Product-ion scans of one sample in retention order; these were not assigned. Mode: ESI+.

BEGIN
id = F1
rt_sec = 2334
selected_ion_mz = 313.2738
# Peak m/z|I
55.0552|53
57.0344|291
57.0708|1000
58.0742|35
67.0550|183
69.0706|242
71.0863|813
72.0895|32
81.0704|337
83.0863|256
85.1018|618
86.1050|27
89.0603|115
92.0369|39
95.0861|518
96.0893|29
97.1019|195
99.1173|31
103.0760|49
109.1014|232
121.1016|28
123.1170|53
159.1178|28
313.2729|190
END

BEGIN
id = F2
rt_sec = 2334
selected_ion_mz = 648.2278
# Peak m/z|I
184.0737|22
193.1434|63
215.1637|32
227.1992|40
233.1746|831
234.1780|91
239.2363|93
251.1853|65
254.8875|26
285.0091|92
291.2162|166
296.9347|23
299.0615|128
307.2627|166
309.2263|90
313.2736|364
314.2765|85
318.2403|61
319.2251|31
320.2558|1000
349.2571|74
355.0682|119
357.0648|30
359.0267|24
362.1386|24
367.2719|25
425.3103|65
447.1118|67
455.1170|34
473.1285|130
474.1297|31
505.3341|24
563.3735|32
573.4699|26
581.2479|27
621.4193|29
END

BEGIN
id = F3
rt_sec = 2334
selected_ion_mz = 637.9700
# Peak m/z|I
133.0860|41
147.1168|44
157.1221|99
171.1379|838
172.1410|171
175.1328|261
176.1362|33
199.1689|89
200.1725|15
227.2003|1000
228.2038|286
229.2064|30
233.1744|135
239.0461|50
285.0087|15
291.2162|37
295.1081|30
299.0616|28
313.2730|35
337.0234|342
338.0259|52
353.2670|58
354.2670|52
355.0695|17
393.0861|341
394.0890|59
413.0556|16
469.1166|235
470.1213|54
525.1802|736
526.1834|216
527.1877|52
535.3723|35
581.2422|566
582.2459|237
583.2482|41
END

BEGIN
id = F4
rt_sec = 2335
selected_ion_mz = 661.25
# Peak m/z|I
137.1326|42
151.1481|21
157.1224|41
159.1380|16
165.1641|15
175.1330|117
176.1362|11
221.2262|33
231.0624|20
233.1748|52
239.2368|217
240.2400|43
257.2473|130
258.2510|21
285.0090|10
291.2169|13
299.0617|17
307.2629|17
313.2734|1000
314.2767|216
315.2799|22
328.1808|12
355.0700|12
402.2182|17
563.3770|11
659.4682|10
END

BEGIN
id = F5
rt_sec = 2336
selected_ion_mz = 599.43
# Peak m/z|I
125.0004|123
133.0860|427
149.1325|54
157.1224|438
158.1255|48
159.1380|99
169.0259|107
173.1174|44
175.1329|1000
176.1365|118
187.0367|179
215.1279|61
227.2001|348
228.2038|61
231.0631|130
233.1746|399
234.1788|45
255.2320|193
264.0651|58
270.2787|600
271.2819|109
282.2783|109
285.0082|214
291.2157|50
299.0612|306
300.0615|109
301.0593|122
307.2631|116
311.2940|149
313.2736|274
314.2752|50
320.2559|553
327.1927|47
355.0699|151
356.0704|46
359.0278|51
END

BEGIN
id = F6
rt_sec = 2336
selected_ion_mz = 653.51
# Peak m/z|I
157.1222|21
171.1379|775
172.1413|98
173.1438|12
175.1329|62
199.1693|72
200.1724|12
227.2005|1000
228.2038|166
229.2060|18
233.1745|25
337.0246|27
393.0854|36
469.1182|26
525.1804|178
526.1829|43
581.2429|295
582.2467|103
637.3064|33
638.3109|11
END

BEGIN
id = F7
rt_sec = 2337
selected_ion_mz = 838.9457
# Peak m/z|I
173.0598|78
175.1329|1000
176.1366|107
223.1543|83
227.2008|198
233.1745|411
239.2367|147
285.0089|272
291.2163|95
299.0618|303
307.2624|171
313.2731|697
314.2773|136
328.1811|129
329.1779|147
337.0235|75
337.9245|98
355.0694|492
356.0701|181
357.0679|106
359.0272|176
363.9403|259
371.2644|189
372.2652|76
373.2540|169
393.0856|76
525.1802|289
581.2428|497
582.2429|87
621.4190|74
637.3057|74
644.5806|110
688.6098|135
708.2348|78
758.3115|180
820.6896|90
END

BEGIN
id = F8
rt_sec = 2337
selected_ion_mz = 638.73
# Peak m/z|I
133.0862|56
147.1168|73
157.1224|130
159.1377|33
171.1379|349
172.1414|154
175.1329|325
176.1366|36
227.2005|389
228.2038|239
229.2064|38
233.1745|140
239.0467|90
291.2169|33
295.1089|32
299.0605|37
307.2617|38
308.0922|31
313.2726|33
328.1790|38
337.0232|533
338.0273|82
355.0697|41
393.0859|517
394.0895|100
413.0556|32
469.1176|320
470.1195|80
525.1799|1000
526.1829|302
527.1870|90
535.3715|42
581.2429|845
582.2455|341
583.2492|91
594.4433|32
END

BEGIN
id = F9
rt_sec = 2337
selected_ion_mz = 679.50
# Peak m/z|I
151.1483|14
165.1638|11
171.1380|643
172.1413|70
175.1329|14
199.1693|219
200.1730|37
221.2263|31
227.2005|804
228.2039|129
229.2059|13
231.1423|27
239.2368|294
240.2403|58
257.2472|70
258.2511|15
307.2628|19
313.2734|1000
314.2767|226
315.2791|26
331.2850|10
350.2561|29
350.7594|14
351.2874|12
355.0684|11
387.2412|12
484.4727|16
660.5795|33
END

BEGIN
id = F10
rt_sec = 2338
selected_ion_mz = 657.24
# Peak m/z|I
157.1222|342
159.1376|89
171.1380|114
172.1410|115
175.1329|948
176.1363|68
227.2004|671
228.2038|206
229.2058|89
233.1746|374
234.1784|55
285.0095|99
291.2166|88
299.0608|101
307.2628|211
313.2737|108
337.0218|143
338.0262|65
350.2572|81
355.0710|93
362.1379|55
387.2422|61
393.0863|149
394.0913|99
447.2913|59
470.1216|59
505.3322|57
525.1793|310
526.1831|552
527.1847|165
563.3760|68
581.2418|362
582.2463|1000
583.2495|320
621.4192|60
638.3051|88
END

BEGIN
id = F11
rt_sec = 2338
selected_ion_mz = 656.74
# Peak m/z|I
157.1223|246
159.1380|67
171.1380|214
172.1414|132
173.1439|39
175.1329|639
176.1367|66
227.2004|437
228.2038|217
229.2065|95
231.1417|42
233.1746|329
285.0093|40
291.2159|65
299.0608|63
307.2628|74
309.2259|40
313.2726|51
337.0235|161
350.2577|64
393.0862|189
394.0895|46
447.2945|47
469.1174|107
470.1223|51
505.3377|44
525.1799|647
526.1840|353
527.1854|83
563.3779|54
581.2428|1000
582.2464|633
583.2481|141
621.4155|82
637.3047|91
638.3087|58
END

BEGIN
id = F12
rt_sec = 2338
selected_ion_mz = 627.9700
# Peak m/z|I
133.0860|134
135.1169|127
149.0235|67
149.0447|65
149.1326|91
157.1223|246
159.1378|65
163.1480|67
167.0557|65
175.1329|606
223.0636|341
224.0639|61
225.0426|234
227.2005|1000
228.2038|150
233.1748|185
239.2373|132
247.2419|280
261.2213|104
265.2524|267
268.9779|100
282.2787|766
285.0094|746
286.0099|177
287.0069|79
299.0612|502
300.0621|134
301.0589|59
307.2625|79
313.2733|528
355.0695|910
356.0703|314
357.0685|161
359.0281|405
360.0293|128
361.0275|61
END

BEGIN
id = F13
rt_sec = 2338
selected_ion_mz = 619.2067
# Peak m/z|I
173.1172|50
175.1330|1000
176.1363|102
177.1125|69
184.0738|56
187.0365|38
227.2008|51
233.1746|525
234.1776|56
251.1838|56
264.0649|45
285.0094|146
286.0109|45
291.2162|109
299.0614|180
300.0627|50
307.2627|171
309.2270|84
313.2354|645
313.2727|120
318.9205|83
349.2586|38
353.2647|39
355.0690|181
356.0699|67
357.0685|49
359.0280|67
362.1399|42
367.2698|59
375.1900|116
393.2013|255
425.3092|50
447.2912|55
505.3328|56
533.3575|121
563.3724|48
END

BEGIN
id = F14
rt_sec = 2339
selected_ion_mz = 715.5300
# Peak m/z|I
157.1225|85
175.1328|182
185.9970|69
212.0491|109
226.0649|143
227.2004|633
228.2038|80
233.1747|98
240.0804|219
242.0601|58
254.0962|166
257.2475|63
266.1704|57
268.1118|129
283.2614|64
285.0096|104
299.0618|108
307.2629|87
308.1430|183
309.1479|111
310.1585|792
311.1640|387
312.1700|71
313.2734|971
314.2767|245
328.1828|56
329.1769|1000
330.1800|208
347.1877|361
348.1885|71
355.0695|134
358.2174|94
385.1962|85
402.2073|115
403.2132|123
457.2634|60
END

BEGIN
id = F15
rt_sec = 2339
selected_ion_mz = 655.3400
# Peak m/z|I
147.1172|17
157.1223|69
159.1379|16
171.1379|593
172.1413|188
173.1440|19
175.1329|186
176.1365|23
199.1692|58
200.1725|24
227.2005|808
228.2038|346
229.2064|42
233.1745|90
239.0467|18
285.0095|17
291.2157|29
299.0606|15
307.2614|13
337.0233|130
338.0268|15
350.2576|16
355.0712|15
393.0858|161
394.0893|32
469.1176|98
470.1216|24
525.1799|595
526.1838|194
527.1858|41
581.2427|1000
582.2462|410
583.2485|84
637.3055|117
638.3088|51
639.3126|13
END

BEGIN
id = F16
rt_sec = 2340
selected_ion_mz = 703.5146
# Peak m/z|I
149.0234|68
157.1224|113
169.0259|86
175.1330|300
177.1123|118
223.0640|79
225.0425|63
227.2005|243
231.0630|82
233.1744|114
239.2368|242
247.2419|79
257.2473|63
261.2212|103
265.2522|129
285.0093|325
286.0094|82
293.8990|55
299.0615|344
300.0620|85
307.2629|341
308.2663|81
313.2734|758
314.2769|146
339.2895|125
355.0696|464
356.0701|170
357.0686|84
359.0280|247
360.0283|72
363.2479|54
363.9404|235
373.2530|208
413.3071|60
573.4671|92
701.4810|1000
END

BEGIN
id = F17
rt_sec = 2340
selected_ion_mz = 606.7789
# Peak m/z|I
133.0860|311
135.1170|37
157.1223|235
159.1379|58
169.0258|108
174.9922|267
175.0755|51
175.1329|518
176.1366|51
177.1120|75
179.1066|36
225.0427|41
227.2004|46
233.1746|236
247.2415|41
251.0002|63
264.0645|42
265.2523|36
282.2787|71
283.2600|44
285.0090|79
291.2161|45
299.0616|146
300.0620|44
307.2630|70
309.2786|1000
310.2815|173
313.2729|61
326.3073|40
355.0686|71
356.0702|35
359.0276|35
362.1394|37
363.9438|39
447.1132|34
473.1281|50
END

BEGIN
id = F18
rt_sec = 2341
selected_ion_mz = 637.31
# Peak m/z|I
133.0861|38
147.1169|48
157.1221|77
159.1380|13
171.1379|807
172.1413|110
175.1329|217
176.1361|22
199.1694|77
200.1728|12
227.2004|1000
228.2039|204
233.1744|99
239.0464|51
285.0090|25
291.2159|26
295.1088|20
299.0622|21
307.2626|19
313.2728|11
337.0233|376
338.0265|36
353.2662|77
354.2682|39
393.0861|348
394.0892|46
413.0561|12
469.1175|196
470.1192|58
525.1799|749
526.1837|229
527.1874|42
535.3715|21
581.2428|601
582.2461|232
583.2527|36
END

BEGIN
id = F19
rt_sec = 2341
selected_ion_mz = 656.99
# Peak m/z|I
149.0233|145
157.1223|337
159.1378|76
171.1381|197
172.1412|122
175.1329|892
176.1361|102
227.2003|426
228.2037|251
229.2058|90
233.1745|448
234.1776|77
251.1848|51
291.2166|79
299.0610|62
307.2626|114
309.2279|61
313.2736|49
337.0230|159
355.0699|59
367.2679|50
393.0858|208
394.0908|68
469.1165|124
470.1215|69
505.3335|53
525.1799|623
526.1835|429
527.1852|114
581.2425|1000
582.2461|891
583.2487|276
584.2529|53
621.4158|90
637.3017|78
638.3099|93
END

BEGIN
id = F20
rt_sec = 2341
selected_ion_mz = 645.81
# Peak m/z|I
135.0809|21
137.1069|30
149.0228|28
157.1223|375
158.1252|25
159.1380|79
169.0267|21
173.1172|23
175.1329|1000
176.1360|102
177.1123|22
231.1591|22
233.1749|384
234.1785|25
251.1844|36
261.2209|274
262.2253|30
282.2787|21
285.0092|72
291.2172|72
299.0628|59
307.2619|96
308.2669|22
309.2259|33
313.2747|159
355.0690|44
356.0705|23
359.0266|22
362.1398|26
447.2935|31
505.3332|26
525.1805|80
563.3774|26
581.2421|80
582.6394|23
621.4128|25
END

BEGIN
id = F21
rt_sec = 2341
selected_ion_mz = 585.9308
# Peak m/z|I
175.1329|205
176.1363|25
179.0637|25
199.1696|31
227.2004|1000
228.2038|183
229.2065|17
233.1745|86
241.1428|17
247.2421|19
256.2633|95
261.2210|391
262.2247|59
264.0644|17
265.2524|18
282.2797|36
285.0096|34
299.0621|35
304.0975|16
304.2607|396
305.2649|95
307.2610|42
313.2730|43
314.2760|15
319.2620|17
355.0690|23
362.1392|33
367.2684|17
390.1635|15
416.1469|24
417.1508|32
418.1463|19
END

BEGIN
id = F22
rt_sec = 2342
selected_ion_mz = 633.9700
# Peak m/z|I
133.0859|22
157.1224|42
171.1380|746
172.1413|26
175.1329|102
176.1360|10
199.1692|79
227.2005|1000
228.2039|51
233.1741|41
285.0090|15
299.0620|18
304.2610|73
305.2673|15
307.2640|17
353.2658|252
354.2690|53
355.0698|18
616.5535|10
END

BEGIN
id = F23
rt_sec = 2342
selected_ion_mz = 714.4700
# Peak m/z|I
157.1225|128
175.1329|362
185.9970|68
212.0496|115
226.0647|151
227.2005|678
233.1746|149
240.0804|216
254.0961|153
257.2473|64
268.1113|133
283.2621|89
285.0089|153
299.0612|102
307.2629|115
308.1412|161
309.1475|56
310.1585|806
311.1640|319
312.1732|78
313.2734|1000
314.2769|251
329.1771|902
330.1805|170
347.1876|329
348.1886|68
354.2097|107
355.0693|195
358.2170|74
359.0286|95
385.1972|91
402.2079|95
403.2127|122
457.2657|153
581.2400|61
593.4446|69
END

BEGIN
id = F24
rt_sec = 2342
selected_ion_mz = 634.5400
# Peak m/z|I
133.0860|24
157.1223|33
171.1380|784
172.1413|66
175.1329|85
199.1693|78
227.2005|1000
228.2037|136
233.1745|36
285.0081|17
299.0614|16
304.2610|53
305.2642|14
307.2643|16
353.2659|192
354.2693|48
355.0693|15
525.1807|22
581.2426|20
END

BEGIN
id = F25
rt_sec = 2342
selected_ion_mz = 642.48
# Peak m/z|I
133.0862|248
149.0238|22
157.1223|425
158.1257|41
159.1379|86
173.1175|69
175.1329|1000
176.1363|88
177.1127|32
215.1642|20
227.2005|66
231.0629|48
233.1746|341
234.1779|48
251.1849|38
255.2315|50
261.2213|201
264.0650|18
282.2780|18
283.2635|43
285.0100|89
291.2172|71
299.0611|84
307.2622|119
308.2669|19
309.2258|24
313.2737|84
329.1787|40
349.2578|19
355.0717|80
359.0276|25
367.2685|45
389.2518|18
405.2171|22
505.3314|34
621.4189|47
END

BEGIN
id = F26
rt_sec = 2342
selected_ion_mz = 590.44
# Peak m/z|I
163.1476|72
175.1330|975
176.1365|99
177.1123|111
227.2003|117
233.1746|422
234.1779|69
247.2424|102
254.8887|74
256.2634|122
264.0653|83
265.2520|92
273.2581|79
282.2788|247
285.0094|239
291.2657|117
299.0617|234
304.0958|71
307.2624|259
308.2956|70
309.2784|1000
310.2814|127
310.3112|152
313.2735|175
353.2116|107
354.2093|75
355.0694|251
359.0291|75
362.1385|107
379.2159|166
381.2143|97
447.1120|134
473.1291|87
572.5270|169
573.5294|72
575.0349|70
END

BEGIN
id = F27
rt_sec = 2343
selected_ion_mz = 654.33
# Peak m/z|I
157.1223|26
171.1379|777
172.1412|111
175.1328|73
199.1693|77
227.2004|1000
228.2038|189
229.2070|19
233.1743|31
337.0230|32
393.0860|59
394.0914|13
469.1167|29
525.1799|206
526.1833|58
581.2425|382
582.2463|128
583.2499|23
637.3042|36
638.3109|17
END

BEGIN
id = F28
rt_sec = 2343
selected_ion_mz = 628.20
# Peak m/z|I
133.0860|120
135.1169|65
149.0446|58
149.1322|56
157.1222|155
167.0552|76
175.1328|372
223.0634|385
224.0641|64
225.0425|246
227.2002|972
228.2035|155
233.1744|126
239.2368|79
247.2417|185
261.2217|58
265.2520|166
268.9775|83
281.0505|55
282.2787|468
283.2619|46
285.0092|826
286.0093|217
287.0070|99
299.0613|565
300.0616|147
301.0585|65
307.2620|68
313.2732|252
314.2759|48
355.0694|1000
356.0699|322
357.0676|178
359.0278|427
360.0284|126
361.0254|56
END

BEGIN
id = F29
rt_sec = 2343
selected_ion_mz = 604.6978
# Peak m/z|I
173.0596|65
173.1173|55
175.0755|104
175.1329|1000
176.1364|96
177.1123|85
179.1064|64
219.1017|47
227.2004|88
233.1745|440
247.2416|58
251.1843|55
264.0654|82
265.2525|47
282.2791|95
285.0094|154
291.2162|98
299.0614|174
304.0961|58
307.2629|159
309.2275|58
309.2787|102
313.2729|98
320.2556|64
325.2688|46
355.0695|212
356.0711|74
359.0279|65
362.1391|82
363.9416|61
367.2682|62
420.1822|46
447.1125|81
473.1299|87
505.3322|68
563.3732|45
END

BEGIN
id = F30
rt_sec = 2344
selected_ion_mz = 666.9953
# Peak m/z|I
215.1638|77
225.0422|64
227.2010|117
231.1591|59
233.1745|1000
234.1775|141
251.1854|107
285.0095|220
291.2165|251
299.0614|227
307.2632|147
309.2262|108
309.2762|58
313.2338|178
313.2724|53
335.1661|60
349.2576|86
353.2649|69
354.2086|290
355.0691|209
355.2106|80
356.0712|80
359.0282|390
360.0296|138
361.0256|80
362.1378|77
367.2685|120
375.1897|53
393.2024|87
447.2896|56
505.3330|66
563.3760|82
592.4420|158
593.4413|100
621.4153|93
665.4331|303
END

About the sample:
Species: Theonella swinhoei
Acquired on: Q Exactive
Preparation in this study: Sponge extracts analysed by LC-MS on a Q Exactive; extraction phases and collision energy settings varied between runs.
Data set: Theonella swinhoei (white chemotype)
MassIVE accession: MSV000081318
